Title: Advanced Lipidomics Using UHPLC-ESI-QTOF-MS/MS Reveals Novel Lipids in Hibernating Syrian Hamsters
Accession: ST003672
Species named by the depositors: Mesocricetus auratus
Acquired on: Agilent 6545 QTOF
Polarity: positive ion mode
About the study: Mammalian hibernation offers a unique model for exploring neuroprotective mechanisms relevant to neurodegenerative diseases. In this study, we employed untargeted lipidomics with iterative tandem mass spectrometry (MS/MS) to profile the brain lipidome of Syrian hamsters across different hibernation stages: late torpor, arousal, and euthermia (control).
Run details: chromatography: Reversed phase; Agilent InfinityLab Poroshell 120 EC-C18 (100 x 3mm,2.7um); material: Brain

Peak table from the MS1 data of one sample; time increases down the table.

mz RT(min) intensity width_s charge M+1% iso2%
591.403 2.54 1.5e3 3 1 36 -
454.360 2.54 1.3e3 3 1 34 -
670.439 2.54 6.5e2 6 - - -
399.357 2.54 6.2e2 14 - - -
714.431 2.54 5.7e2 3 - - -
388.317 2.54 5.5e2 23 - - -
384.295 2.54 4.9e2 28 - - -
421.271 2.54 1.8e3 4 1 31 -
433.331 2.54 1.4e3 5 1 37 -
504.440 2.54 5.1e2 4 - - -
602.343 2.54 4.7e2 3 - - -
434.274 2.55 7.3e2 4 - - -
533.350 2.55 6.6e2 4 - - -
429.334 2.55 5.4e2 5 - - -
421.317 2.55 4.9e2 3 - - -
519.414 2.55 7.8e2 3 - - -
668.412 2.55 5.3e2 8 - - -
489.363 2.55 5.1e2 5 - - -
451.282 2.56 1.3e3 4 1 27 -
342.336 2.56 1.1e3 5 - - -
473.264 2.56 7.4e2 4 - - -
648.385 2.56 7.3e2 5 1 47 -
638.366 2.57 1.1e3 7 - - -
479.370 2.57 1.1e3 4 1 36 -
598.371 2.57 5.6e2 4 1 49 -
584.356 2.57 4.8e2 4 - - -
656.377 2.57 1.5e3 4 1 37 -
178.123 2.58 6.5e2 9 - - -
678.360 2.58 6.3e2 3 - - -
132.076 2.58 5.7e2 7 - - -
670.392 2.58 1.7e3 4 1 40 19
427.361 2.58 1.5e3 5 - - -
684.454 2.58 7.5e2 6 - - -
692.374 2.58 6.9e2 5 - - -
477.356 2.58 4.7e2 8 - - -
700.417 2.59 1.2e3 4 1 47 -
653.419 2.59 6.3e2 5 - - -
652.382 2.59 1.2e3 7 - - -
654.363 2.59 6.5e2 9 - - -
665.420 2.59 6.1e2 18 - - -
722.461 2.59 4.5e2 8 - - -
336.325 2.60 1.2e3 4 1 33 -
609.392 2.60 8.7e2 7 - - -
694.428 2.60 7.8e2 4 - - -
378.312 2.60 5.9e2 6 - - -
371.101 2.60 4.9e2 3 - - -
580.408 2.60 2.1e3 3 1 40 -
544.337 2.60 1.9e3 4 1 33 -
579.360 2.60 6.0e2 4 - - -
540.326 2.60 5.0e2 3 - - -
526.313 2.60 4.6e2 3 - - -
652.427 2.61 1.0e3 5 - - -
653.385 2.61 5.7e2 5 - - -
612.350 2.61 5.3e2 6 - - -
720.479 2.61 5.2e2 10 - - -
600.324 2.62 1.4e3 3 1 36 -
534.296 2.62 1.2e3 3 - - -
682.356 2.62 8.4e2 5 - - -
594.338 2.62 5.9e2 3 - - -
578.356 2.62 2.0e3 3 - - -
520.304 2.62 1.6e3 4 1 34 -
754.505 2.62 5.3e2 4 - - -
356.316 2.63 1.6e3 3 - - -
576.330 2.63 7.1e2 5 - - -
610.405 2.63 7.0e2 3 - - -
720.444 2.63 5.4e2 9 - - -
682.438 2.63 1.2e3 4 1 43 -
380.337 2.63 7.0e2 8 - - -
533.430 2.63 6.5e2 4 - - -
633.386 2.64 1.2e3 3 1 37 -
646.370 2.64 1.1e3 3 1 48 -
534.428 2.64 7.9e2 3 - - -
716.446 2.64 6.9e2 5 1 51 -
668.371 2.64 5.0e2 5 - - -
425.339 2.64 4.7e2 4 - - -
490.349 2.64 1.1e3 6 - - -
690.433 2.64 7.1e2 6 1 58 -
357.320 2.64 5.3e2 4 - - -
648.349 2.64 5.0e2 5 - - -
459.379 2.64 5.0e2 4 - - -
543.409 2.64 4.7e2 9 - - -
714.433 2.66 1.9e3 4 1 38 -
552.329 2.66 1.7e3 5 - - -
467.299 2.66 7.5e2 4 - - -
176.139 2.66 4.7e2 14 - - -
503.370 2.66 7.5e2 5 - - -
483.408 2.66 5.3e2 28 - - -
226.134 2.66 4.6e2 47 - - -
608.391 2.67 1.7e3 9 - - -
427.305 2.67 7.6e2 3 - - -
462.343 2.67 6.2e2 5 - - -
680.448 2.67 1.0e3 6 1 39 -
297.253 2.68 1.4e3 3 - - -
325.234 2.68 9.6e2 3 - - -
534.318 2.68 7.2e2 3 - - -
505.384 2.68 6.8e2 11 - - -
228.179 2.68 5.2e2 10 - - -
302.305 2.68 1.1e3 4 1 33 -
553.334 2.68 5.9e2 7 - - -
592.371 2.68 5.4e2 6 - - -
465.298 2.68 5.1e2 4 - - -
658.372 2.68 5.0e2 4 - - -
640.345 2.69 5.8e2 6 - - -
660.385 2.69 1.9e3 5 1 44 -
606.376 2.69 1.4e3 5 - - -
368.352 2.69 1.3e3 4 - - -
507.379 2.69 4.9e2 6 - - -
352.321 2.70 2.2e3 4 1 30 -
357.302 2.70 2.1e3 7 - - -
339.289 2.70 1.6e3 4 - - -
447.288 2.70 8.7e2 5 - - -
538.362 2.70 8.5e2 3 - - -
621.390 2.70 7.0e2 13 - - -
624.421 2.71 1.9e3 3 1 33 -
443.306 2.71 1.3e3 25 1 26 -
664.419 2.71 9.1e2 4 - - -
679.435 2.71 6.3e2 5 - - -
667.429 2.71 5.5e2 4 - - -
466.354 2.71 4.9e2 5 - - -
250.144 2.71 4.8e2 23 - - -
524.272 2.71 2.2e3 4 1 32 -
403.320 2.71 1.2e3 4 - - -
498.256 2.71 1.1e3 4 1 28 -
623.409 2.71 1.1e3 13 - - -
479.384 2.71 6.3e2 4 - - -
400.337 2.71 4.6e2 4 - - -
806.550 2.71 4.5e2 10 - - -
646.407 2.72 1.3e3 5 - - -
696.407 2.72 5.5e2 5 - - -
606.274 2.72 5.4e2 3 - - -
157.170 2.72 4.8e2 23 - - -
620.391 2.73 1.7e3 7 - - -
678.433 2.73 1.2e3 8 - - -
505.379 2.73 9.6e2 4 - - -
425.368 2.73 4.7e2 21 - - -
494.323 2.74 7.3e2 6 1 51 -
311.258 2.75 1.1e3 7 - - -
650.404 2.75 7.0e2 6 1 39 -
652.417 2.75 6.8e2 7 - - -
414.368 2.75 6.6e2 4 - - -
316.321 2.75 6.4e2 9 - - -
392.283 2.76 2.2e3 3 1 30 -
634.372 2.76 5.1e2 3 - - -
800.455 2.76 4.7e2 5 - - -
530.324 2.76 7.5e2 4 - - -
275.257 2.76 6.2e2 3 - - -
654.431 2.77 5.0e2 4 - - -
341.264 2.77 1.1e3 28 - - -
461.286 2.77 1.1e3 43 - - -
647.406 2.79 1.8e3 7 - - -
678.398 2.79 6.1e2 10 - - -
589.349 2.79 5.0e2 3 - - -
608.391 2.79 1.9e3 4 - - -
369.311 2.79 1.0e3 5 - - -
700.376 2.79 7.1e2 3 - - -
449.373 2.79 6.5e2 4 1 45 -
626.335 2.79 5.3e2 6 - - -
391.319 2.79 4.7e2 3 - - -
477.367 2.80 5.6e2 5 - - -
564.331 2.80 4.9e2 7 - - -
626.305 2.80 1.3e3 4 1 27 -
405.333 2.80 1.1e3 3 1 37 -
648.408 2.80 7.5e2 5 1 52 -
493.314 2.80 6.5e2 4 - - -
699.372 2.80 5.1e2 6 - - -
395.305 2.81 1.4e3 37 - - -
640.320 2.81 1.2e3 4 - - -
529.385 2.81 7.7e2 4 - - -
578.345 2.81 7.2e2 6 - - -
488.359 2.81 6.1e2 5 - - -
694.469 2.81 5.5e2 8 - - -
403.233 2.81 8.7e2 67 - - -
648.286 2.81 7.7e2 4 - - -
681.445 2.81 6.0e2 4 - - -
640.387 2.81 5.4e2 3 - - -
662.301 2.82 8.2e2 4 - - -
499.410 2.83 6.5e2 4 - - -
624.392 2.83 5.4e2 2 - - -
409.321 2.84 1.3e3 29 - - -
580.361 2.84 6.8e2 12 - - -
397.308 2.84 5.6e2 20 - - -
666.434 2.85 2.0e3 4 1 40 -
632.317 2.85 1.5e3 4 1 33 -
648.351 2.85 5.9e2 4 - - -
604.359 2.85 5.4e2 4 - - -
758.409 2.85 4.9e2 4 - - -
316.234 2.85 4.9e2 8 - - -
383.334 2.85 7.3e2 8 - - -
325.285 2.85 7.3e2 7 - - -
704.453 2.85 5.9e2 7 1 55 -
660.423 2.86 1.4e3 4 1 46 26
592.324 2.86 8.8e2 4 - - -
624.351 2.86 8.0e2 6 - - -
508.302 2.86 7.5e2 4 - - -
730.392 2.87 7.4e2 5 - - -
623.316 2.87 6.9e2 4 - - -
693.452 2.87 5.0e2 10 - - -
820.531 2.87 4.6e2 10 - - -
184.170 2.87 4.6e2 5 - - -
524.273 2.88 1.2e3 3 1 25 -
357.310 2.88 4.7e2 6 - - -
692.449 2.89 9.1e2 6 - - -
638.366 2.89 7.0e2 8 - - -
254.138 2.89 4.7e2 9 - - -
323.269 2.89 1.7e3 6 - - -
622.372 2.89 8.6e2 5 1 37 -
566.344 2.89 7.3e2 3 - - -
340.393 2.89 4.8e2 4 - - -
690.432 2.89 4.6e2 6 - - -
482.315 2.90 1.1e3 4 - - -
654.433 2.90 1.0e3 3 - - -
228.178 2.90 5.1e2 10 - - -
165.055 2.90 5.6e2 29 - - -
634.371 2.90 5.1e2 6 - - -
411.320 2.91 4.8e2 5 - - -
483.379 2.92 1.9e3 20 - - -
484.381 2.92 1.3e3 9 - - -
592.258 2.92 6.2e2 5 - - -
673.420 2.92 6.1e2 5 1 67 -
504.307 2.92 4.9e2 5 - - -
510.356 2.93 1.0e3 3 - - -
570.277 2.93 1.0e3 5 1 31 -
473.373 2.93 8.2e2 4 - - -
562.360 2.93 7.6e2 4 - - -
522.319 2.93 6.3e2 4 - - -
608.355 2.93 4.9e2 6 - - -
399.357 2.93 4.8e2 7 - - -
443.349 2.93 5.5e2 11 - - -
474.376 2.93 4.6e2 3 - - -
680.449 2.94 1.9e3 4 - - -
651.441 2.94 1.8e3 16 - - -
604.361 2.94 1.3e3 4 1 39 -
299.269 2.94 7.3e2 4 - - -
435.266 2.94 4.9e2 10 - - -
410.374 2.95 8.5e2 4 - - -
282.279 2.96 1.2e3 5 - - -
518.323 2.96 4.8e2 3 - - -
681.453 2.97 8.5e2 5 - - -
485.390 2.97 5.1e2 25 - - -
447.309 2.97 5.1e2 17 - - -
483.407 2.98 6.7e2 2 - - -
449.361 2.98 5.3e2 3 - - -
391.306 2.99 4.8e2 4 - - -
624.386 2.99 1.6e3 4 1 29 -
471.289 2.99 9.2e2 6 1 42 -
536.334 2.99 5.8e2 6 - - -
550.350 2.99 5.5e2 4 - - -
431.349 3.00 1.2e3 4 - - -
608.397 3.00 6.7e2 5 - - -
434.335 3.01 1.8e3 6 - - -
415.320 3.01 1.7e3 5 1 39 -
672.422 3.01 4.6e2 12 - - -
403.307 3.01 1.3e3 4 1 26 -
652.446 3.01 8.0e2 10 - - -
384.296 3.01 5.4e2 33 - - -
473.289 3.01 4.6e2 5 - - -
458.321 3.02 7.3e2 6 - - -
369.310 3.03 1.0e3 4 - - -
416.348 3.04 1.9e3 4 - - -
469.392 3.04 7.7e2 8 - - -
157.170 3.04 4.9e2 21 - - -
510.355 3.04 1.6e3 4 - - -
439.318 3.04 7.7e2 3 - - -
506.324 3.04 5.7e2 13 - - -
410.332 3.05 6.2e2 3 - - -
377.329 3.05 6.0e2 12 - - -
176.139 3.05 4.6e2 14 - - -
638.367 3.06 1.4e3 4 1 41 -
636.388 3.06 7.2e2 6 - - -
223.064 3.06 6.2e2 3 - - -
706.463 3.06 5.8e2 11 1 55 -
682.406 3.06 5.3e2 7 - - -
840.557 3.06 4.9e2 5 - - -
431.314 3.06 4.6e2 5 - - -
477.355 3.07 2.2e3 3 1 30 -
428.384 3.07 2.2e3 4 1 30 -
409.327 3.07 2.2e3 5 - - -
419.301 3.07 1.7e3 4 1 34 -
537.149 3.07 9.8e2 4 - - -
538.151 3.07 7.8e2 3 - - -
392.315 3.07 7.2e2 3 - - -
513.419 3.07 5.3e2 21 - - -
441.283 3.07 8.7e2 3 1 35 -
437.349 3.07 7.7e2 25 - - -
511.355 3.07 6.9e2 6 - - -
519.138 3.07 5.6e2 4 - - -
341.303 3.07 5.3e2 4 - - -
752.517 3.07 5.0e2 5 - - -
124.112 3.07 4.9e2 22 - - -
374.100 3.08 4.8e2 3 - - -
588.327 3.08 5.7e2 3 - - -
558.422 3.08 5.0e2 43 - - -
552.365 3.09 1.1e3 4 - - -
698.365 3.09 8.2e2 4 1 46 -
638.401 3.09 4.5e2 4 - - -
566.345 3.09 2.0e3 4 1 33 -
580.360 3.09 1.9e3 3 1 34 -
664.453 3.09 1.5e3 17 1 48 -
676.453 3.09 8.8e2 3 1 45 -
460.280 3.09 5.5e2 5 - - -
602.343 3.09 4.8e2 4 - - -
821.562 3.09 4.5e2 19 - - -
403.320 3.10 1.3e3 3 1 24 -
545.415 3.10 7.7e2 4 - - -
325.285 3.10 6.0e2 6 - - -
864.554 3.10 5.6e2 23 - - -
435.286 3.10 5.4e2 4 - - -
704.413 3.10 4.6e2 4 - - -
618.376 3.11 1.2e3 4 1 28 -
443.355 3.11 4.9e2 4 - - -
650.367 3.12 5.8e2 4 - - -
609.387 3.12 2.0e3 8 1 44 -
694.428 3.12 1.4e3 4 1 48 -
680.413 3.12 1.1e3 4 - - -
412.388 3.12 5.4e2 7 - - -
228.194 3.12 4.9e2 4 - - -
595.372 3.13 1.4e3 4 1 40 -
425.327 3.13 5.6e2 5 - - -
551.335 3.13 5.1e2 8 - - -
468.308 3.13 5.0e2 5 - - -
686.436 3.13 6.3e2 4 - - -
718.428 3.13 5.9e2 5 - - -
553.365 3.13 5.1e2 5 - - -
519.400 3.15 4.9e2 4 - - -
805.567 3.15 4.7e2 6 - - -
164.929 3.15 6.0e2 35 - - -
439.344 3.16 5.3e2 9 - - -
286.274 3.17 1.2e3 4 - - -
308.294 3.17 1.1e3 7 - - -
164.128 3.17 6.2e2 46 - - -
720.479 3.17 4.8e2 7 - - -
663.448 3.17 4.6e2 28 - - -
708.482 3.18 7.6e2 5 1 36 -
765.418 3.18 7.3e2 4 1 55 -
359.340 3.19 8.1e2 4 - - -
226.252 3.19 7.3e2 2 - - -
537.366 3.19 4.5e2 3 - - -
358.342 3.19 1.2e3 4 - - -
638.366 3.19 1.1e3 4 1 58 -
269.258 3.19 9.6e2 4 - - -
878.538 3.19 8.5e2 9 1 48 -
313.285 3.19 8.4e2 4 - - -
401.344 3.19 6.8e2 6 - - -
652.382 3.20 1.2e3 5 1 50 -
413.338 3.20 6.4e2 20 - - -
372.339 3.21 6.9e2 4 - - -
465.320 3.21 6.3e2 4 - - -
638.403 3.21 6.2e2 4 1 53 -
820.532 3.21 4.6e2 15 - - -
427.389 3.21 5.2e2 19 - - -
475.279 3.22 1.4e3 3 1 28 -
652.416 3.22 1.1e3 4 1 44 -
377.329 3.22 4.9e2 14 - - -
497.260 3.23 6.4e2 3 - - -
381.331 3.23 4.7e2 4 - - -
380.332 3.23 1.0e3 6 - - -
396.347 3.23 9.6e2 5 - - -
341.304 3.23 6.2e2 13 - - -
464.314 3.24 1.8e3 4 - - -
556.441 3.24 1.0e3 140 - - -
403.361 3.24 8.6e2 17 - - -
473.324 3.24 5.8e2 12 - - -
729.444 3.24 5.3e2 3 1 49 -
178.124 3.24 5.1e2 9 - - -
842.516 3.24 4.8e2 9 - - -
860.527 3.25 1.1e3 5 1 64 -
385.378 3.25 6.1e2 22 - - -
687.437 3.25 4.7e2 10 1 64 -
396.309 3.25 4.6e2 14 - - -
690.398 3.25 4.6e2 7 - - -
399.323 3.25 1.2e3 8 - - -
559.395 3.25 7.5e2 5 - - -
475.389 3.26 8.1e2 4 - - -
399.356 3.26 5.1e2 35 - - -
439.318 3.26 1.3e3 4 1 46 -
588.365 3.26 5.8e2 4 - - -
388.317 3.26 5.8e2 31 - - -
849.566 3.26 5.0e2 10 - - -
589.370 3.26 4.7e2 2 - - -
366.311 3.27 1.6e3 7 1 34 -
559.430 3.27 9.2e2 4 - - -
664.423 3.27 6.0e2 3 - - -
354.336 3.27 5.5e2 7 - - -
400.332 3.27 5.4e2 3 - - -
686.438 3.27 5.4e2 3 - - -
666.433 3.27 4.8e2 7 - - -
383.331 3.28 1.2e3 4 - - -
546.353 3.28 6.8e2 4 - - -
760.475 3.28 5.7e2 5 1 67 -
409.230 3.28 5.3e2 4 - - -
702.434 3.28 5.0e2 7 - - -
582.424 3.28 4.8e2 3 - - -
410.324 3.28 5.5e2 17 - - -
497.394 3.28 4.8e2 6 - - -
678.470 3.29 1.3e3 20 - - -
490.373 3.29 9.2e2 4 - - -
610.374 3.29 6.7e2 5 - - -
495.329 3.29 5.1e2 5 - - -
415.274 3.29 4.6e2 6 - - -
464.358 3.29 2.2e3 126 - - -
